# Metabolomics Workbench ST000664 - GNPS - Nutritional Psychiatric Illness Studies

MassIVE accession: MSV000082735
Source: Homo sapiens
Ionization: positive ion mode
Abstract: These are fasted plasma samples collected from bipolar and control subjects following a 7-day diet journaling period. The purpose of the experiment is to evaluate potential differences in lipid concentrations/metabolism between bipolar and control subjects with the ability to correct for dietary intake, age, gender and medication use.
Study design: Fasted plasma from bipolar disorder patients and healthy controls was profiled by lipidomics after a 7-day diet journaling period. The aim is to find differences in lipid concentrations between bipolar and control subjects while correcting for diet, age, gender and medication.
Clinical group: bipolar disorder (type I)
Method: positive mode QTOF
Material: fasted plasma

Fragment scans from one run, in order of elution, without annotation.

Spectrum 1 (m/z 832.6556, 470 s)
#M/Z  relative abundance
832.6555  55.5
803.1165  2.3
774.6335  100.0
670.6316  2.3
630.6187  2.0
612.6052  2.4
184.0735  13.6

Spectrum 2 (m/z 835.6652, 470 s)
#M/Z  relative abundance
835.6620  100.0
777.6329  0.7
776.5912  23.1
652.5983  12.1

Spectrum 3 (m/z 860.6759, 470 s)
#M/Z  relative abundance
835.6606  14.3
830.6451  4.7
809.6548  13.1
802.7170  3.4
802.6942  5.3
802.6311  100.0
801.6693  4.0
801.5266  5.4
787.6658  4.7
776.5887  11.5
776.5605  2.4
761.5840  3.1
750.5792  3.5
677.5671  5.0
652.5976  7.2
184.0768  14.8

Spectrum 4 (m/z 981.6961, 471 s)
#M/Z  relative abundance
981.6890  22.2
787.6659  100.0
787.5975  2.6
184.0736  14.8

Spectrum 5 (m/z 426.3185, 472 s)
#M/Z  relative abundance
426.3203  100.0
422.3372  0.5
417.8140  1.2
417.3145  18.1
411.3189  1.4
404.3122  2.3
400.1850  0.6
382.1859  0.7
374.3711  0.5
307.2070  0.5
265.2693  1.3
264.2695  13.2
240.0342  1.8
222.0195  4.4
184.0728  1.6
180.9576  1.5
166.0644  0.6
162.9461  11.6
136.9309  1.0
118.9208  1.3
104.1063  0.6
93.0718  0.5
86.0981  1.5
67.0564  0.7

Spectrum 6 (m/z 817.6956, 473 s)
#M/Z  relative abundance
817.6844  100.0
813.6794  1.4
809.6490  1.1
799.6721  1.5
759.5704  54.2
758.5652  3.9
186.0784  3.3
185.0768  4.2
184.0735  19.4

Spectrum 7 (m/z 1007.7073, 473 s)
#M/Z  relative abundance
1007.7060  22.4
813.6829  100.0
184.0730  12.9

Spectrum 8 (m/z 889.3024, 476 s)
#M/Z  relative abundance
889.2969  100.0
859.1132  1.1
836.6855  1.1
836.6642  10.9
835.6917  3.3
831.6962  9.7
831.6453  3.2
830.5706  9.4
829.5464  1.1
820.1285  2.1
810.6620  2.1
807.6169  3.2
790.6263  6.7
750.5614  3.1
738.5349  1.0
706.5917  2.0
695.5809  1.0
184.0782  1.5
59.0635  13.4

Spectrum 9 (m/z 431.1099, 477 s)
#M/Z  relative abundance
431.1157  4.5
378.9204  2.2
237.0824  100.0
195.0355  82.1
152.9940  3.2
134.9821  5.0
116.9687  25.0

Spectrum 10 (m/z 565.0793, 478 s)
#M/Z  relative abundance
565.0850  6.9
371.0547  100.0
353.0434  4.7
329.0063  11.4
268.9565  3.7
195.0357  22.2
116.9696  2.7

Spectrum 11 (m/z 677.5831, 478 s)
#M/Z  relative abundance
677.5816  100.0
592.5002  25.0
579.5346  18.1
174.1319  2.1
59.0643  25.8

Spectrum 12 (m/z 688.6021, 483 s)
#M/Z  relative abundance
688.5977  44.3
671.5726  19.8
653.5684  100.0
579.5309  15.1
415.3388  11.0
389.3060  8.3
387.3065  9.4
341.3044  10.7
339.2885  10.1
315.2686  2.8
313.2732  13.8
239.2353  2.6

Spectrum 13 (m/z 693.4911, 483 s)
#M/Z  relative abundance
693.4940  100.0
633.5189  1.6
633.4725  57.9
631.4561  2.5
576.5744  2.8
573.4409  1.6
409.2821  1.3
395.2505  4.3
377.2371  10.0
339.2811  1.2
339.2250  5.3
339.2090  1.7
321.2098  44.9
313.1990  5.0
295.1941  7.2

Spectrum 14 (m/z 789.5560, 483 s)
#M/Z  relative abundance
789.5524  16.2
771.6660  2.4
195.0367  100.0
186.0783  2.6
185.0775  6.1
184.0738  80.0
116.9685  4.6

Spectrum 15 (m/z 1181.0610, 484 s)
#M/Z  relative abundance
1181.0546  18.6
612.5536  100.0
595.5267  12.5
586.5363  23.2
577.5164  72.9
569.5114  4.9
551.5015  70.3
339.2885  22.8
313.2728  27.1

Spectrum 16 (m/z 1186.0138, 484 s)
#M/Z  relative abundance
1186.0126  38.2
617.5095  100.0
591.4924  40.5

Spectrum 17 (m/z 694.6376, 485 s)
#M/Z  relative abundance
694.6325  51.0
634.4747  6.2
579.5309  100.0
550.6265  4.6
407.2535  2.2
322.2148  3.0
321.2109  2.6
100.1134  16.5

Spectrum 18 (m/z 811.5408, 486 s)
#M/Z  relative abundance
811.5364  41.3
809.6449  2.3
793.6696  35.9
752.5845  17.2
631.6179  14.6
630.6112  3.5
628.5967  8.6
617.5100  100.0
613.6039  3.8
263.2546  2.9
262.2545  4.3
217.0174  42.9
184.0745  34.8

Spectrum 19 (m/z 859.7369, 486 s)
#M/Z  relative abundance
859.7297  15.9
801.6804  100.0
184.0737  17.0

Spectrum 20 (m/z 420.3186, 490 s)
#M/Z  relative abundance
420.3220  100.0
411.8148  2.0
411.3150  23.1
403.3339  0.9
403.2242  1.1
403.1434  1.7
402.3093  1.3
392.3312  0.8
385.3334  1.5
385.2794  3.1
367.3387  2.7
360.0809  0.8
343.0508  1.2
325.0430  6.1
323.0016  1.3
319.2053  0.6
315.9884  0.6
313.0106  2.6
297.0030  3.1
288.1934  1.7
264.2711  7.8
250.2537  2.1
240.0304  2.1
226.1912  1.0
222.0213  4.1
184.0733  1.5
180.9586  2.6
162.9468  13.7
150.0258  1.5
149.0227  0.7
136.9358  1.4
128.1562  0.6
118.9180  0.8
116.9665  1.0
86.0982  0.6
71.0720  0.8

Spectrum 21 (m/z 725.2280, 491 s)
#M/Z  relative abundance
725.2249  100.0
665.4921  1.2
665.0288  3.3
664.9958  5.0
643.5245  11.2
621.0361  42.1
603.0300  22.6
449.0027  2.2
445.0233  3.3
427.0102  19.1
324.9133  3.9
232.9912  2.8
195.0362  3.4
59.0631  16.0

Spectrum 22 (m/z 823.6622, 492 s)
#M/Z  relative abundance
823.6617  100.0
764.5894  24.1
640.5953  12.8

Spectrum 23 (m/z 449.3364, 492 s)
#M/Z  relative abundance
449.3394  100.0
420.3281  20.3
404.9758  3.1
255.1012  29.2
254.9983  9.7
253.0997  9.7
200.1544  2.2
197.0433  16.0
196.0455  4.3
195.0297  8.5
116.9697  14.8
59.0630  90.8

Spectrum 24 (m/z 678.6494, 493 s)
#M/Z  relative abundance
678.6471  100.0
660.6270  1.0
660.5898  0.8
660.4828  1.3
643.5365  0.8
643.5204  1.3
602.5724  2.5
601.5132  0.8
601.4976  1.7
581.4604  0.7
580.5403  2.0
580.5165  1.5
517.4246  0.7
440.3951  1.1
413.3058  0.6
381.3017  0.6
379.2877  0.9
379.2724  0.9
280.2630  1.0
262.2584  0.5
262.2443  0.9
59.0627  12.1

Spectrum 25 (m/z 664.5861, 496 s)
#M/Z  relative abundance
664.5834  62.9
647.5562  18.8
646.6107  41.0
629.5436  100.0
628.5942  9.0
616.5992  3.9
367.3201  16.3
365.3050  16.8
339.2885  22.1
337.2717  15.1
264.2682  11.0

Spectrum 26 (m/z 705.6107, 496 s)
#M/Z  relative abundance
705.6085  100.0
670.5944  1.2
669.4801  1.2
647.5956  1.2
629.6100  2.6
511.3086  1.4
280.2778  1.0
265.2818  0.5
253.1028  0.7
195.0398  0.8
185.0762  0.6
185.0672  0.6
184.0706  8.2
59.0628  15.7

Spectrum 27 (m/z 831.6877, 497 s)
#M/Z  relative abundance
831.6813  100.0
829.0314  0.6
829.0159  0.5
825.6873  2.0
825.6466  1.0
824.6707  1.7
824.6420  0.5
823.6686  1.4
813.6809  6.6
788.5653  1.3
778.6262  0.8
773.6436  1.2
773.5632  0.6
765.5815  0.5
764.5828  0.5
669.6522  10.0
668.6499  2.0
654.6123  0.6
651.6392  6.5
650.6406  0.7
650.6141  0.8
633.6375  1.3
632.6105  0.8
185.0741  0.6
184.0724  10.4
59.0629  0.9

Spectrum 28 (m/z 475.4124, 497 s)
#M/Z  relative abundance
445.8129  4.0
433.0972  4.0
419.3602  100.0
419.3438  41.3
419.2568  15.6
419.2308  19.6
363.1731  34.6
295.1962  9.8
251.0488  12.1
205.1208  8.2
195.0425  24.0
167.0748  21.0
167.0661  17.1
163.1145  54.5
149.0592  83.6
107.0495  62.8
59.0593  2.9

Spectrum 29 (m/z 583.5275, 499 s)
#M/Z  relative abundance
566.1080  3.1
565.5360  3.7
565.5168  14.3
565.4981  4.9
565.0952  4.0
389.0661  37.4
372.0767  2.5
371.0541  80.8
329.0033  6.4
311.0034  3.0
299.2607  3.1
196.0408  4.7
195.0362  100.0
152.9867  2.6
116.9706  3.9
116.9658  7.4
59.0641  2.3

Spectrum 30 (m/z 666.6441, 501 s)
#M/Z  relative abundance
666.6447  100.0
649.5643  3.9
649.3526  0.9
648.6685  0.5
648.6232  18.2
631.5605  10.4
630.6220  1.1
630.5938  1.2
612.5933  0.7
608.6037  0.7
590.5967  1.4
590.5750  2.1
584.3159  1.2
524.9505  0.6
473.1265  0.7
369.3507  25.1
368.3256  0.7
365.2955  0.5
364.3035  1.2
337.2742  4.0
311.2943  3.0
300.2854  1.9
282.2850  1.8
280.2614  0.5
264.2694  1.3
245.2208  0.5
243.2160  0.8
193.1969  0.9
175.1447  0.5
161.1312  0.8
59.0626  7.5
